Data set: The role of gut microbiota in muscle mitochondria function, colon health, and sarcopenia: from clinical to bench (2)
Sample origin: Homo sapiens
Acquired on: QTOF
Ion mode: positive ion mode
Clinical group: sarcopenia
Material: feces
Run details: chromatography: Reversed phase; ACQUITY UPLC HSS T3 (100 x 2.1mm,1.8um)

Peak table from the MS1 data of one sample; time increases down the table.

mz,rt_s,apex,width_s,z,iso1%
603.422,584,6.8e2,6,-,-
617.413,584,6.1e2,5,-,-
547.357,584,5.8e2,6,-,-
551.392,584,4.4e2,5,-,-
527.333,584,4.3e2,5,-,-
425.339,584,4.2e2,4,-,-
479.334,584,4.0e2,8,-,-
317.246,584,2.8e2,2,-,-
639.401,585,1.3e3,3,1,40
557.380,585,1.3e3,5,1,38
549.374,585,6.9e2,5,-,-
573.373,585,5.8e2,6,-,-
647.447,585,4.7e2,3,-,-
483.307,585,4.4e2,14,-,-
264.269,585,4.1e2,2,-,-
576.394,585,4.0e2,5,-,-
511.338,585,3.2e2,3,-,-
364.282,585,1.6e3,3,1,27
501.318,585,7.9e2,6,-,-
531.294,585,4.2e2,2,-,-
605.437,585,3.6e2,3,-,-
599.403,585,3.6e2,4,-,-
459.308,585,3.0e2,7,-,-
616.410,586,9.1e2,5,-,-
517.349,586,6.2e2,8,-,-
487.339,586,4.4e2,6,-,-
619.416,586,3.4e2,4,-,-
692.456,586,4.1e2,4,-,-
507.365,586,4.1e2,8,-,-
578.409,586,3.8e2,6,-,-
140.002,586,2.7e2,3,-,-
517.387,587,3.8e2,5,-,-
591.315,587,3.5e2,3,-,-
481.351,587,3.2e2,6,-,-
251.200,587,3.0e2,3,-,-
648.432,588,6.0e2,5,-,-
551.264,588,4.5e2,3,-,-
353.266,588,4.4e2,2,-,-
593.329,588,4.1e2,2,-,-
604.406,588,8.9e2,4,1,43
463.340,588,4.5e2,14,-,-
295.227,588,3.6e2,16,-,-
457.332,588,3.6e2,4,-,-
293.211,588,2.8e2,4,-,-
104.993,589,5.5e2,18,-,-
560.381,589,4.6e2,3,-,-
397.294,589,3.6e2,6,-,-
475.341,589,6.3e2,4,-,-
228.129,589,4.6e2,17,-,-
411.362,589,4.2e2,2,-,-
405.263,590,6.2e2,7,-,-
541.335,590,5.4e2,7,-,-
80.948,590,3.4e2,4,-,-
350.277,590,3.2e2,5,-,-
459.346,590,4.0e2,12,-,-
481.292,590,3.6e2,3,-,-
283.263,591,8.5e2,5,-,-
345.237,591,6.7e2,3,-,-
445.330,591,3.0e2,7,-,-
481.352,591,3.0e2,4,-,-
654.303,591,5.6e2,3,-,-
463.303,591,3.3e2,7,-,-
379.284,592,5.0e2,5,-,-
158.964,592,4.8e2,51,-,-
427.356,592,4.8e2,19,-,-
301.252,592,3.7e2,7,-,-
433.254,592,2.9e2,8,-,-
506.352,592,2.8e2,5,-,-
552.272,593,5.4e2,2,-,-
349.274,593,1.2e3,7,-,-
421.291,593,5.2e2,4,-,-
429.372,593,3.0e2,2,-,-
461.287,594,5.2e2,3,-,-
532.368,594,4.1e2,5,-,-
493.387,594,3.7e2,4,-,-
81.070,595,5.7e2,5,-,-
457.291,595,7.0e2,4,-,-
251.237,595,6.1e2,3,-,-
233.227,595,5.5e2,3,-,-
471.308,595,5.3e2,3,-,-
95.085,595,4.9e2,11,-,-
573.374,595,2.6e2,2,-,-
417.300,596,5.0e2,3,-,-
335.276,596,3.5e2,3,-,-
491.373,596,3.5e2,5,-,-
732.546,597,3.2e2,4,-,-
591.316,597,4.0e2,13,-,-
361.271,597,2.9e2,3,-,-
423.307,597,2.7e2,2,-,-
552.272,598,7.4e2,3,-,-
375.250,598,3.7e2,3,-,-
417.261,598,3.4e2,3,-,-
427.245,599,1.2e3,13,-,-
305.245,599,4.9e2,18,-,-
569.275,599,3.9e2,2,-,-
688.518,600,5.9e2,8,-,-
390.276,600,5.6e2,3,-,-
524.370,600,4.7e2,6,-,-
80.948,600,2.9e2,18,-,-
446.370,600,2.9e2,5,-,-
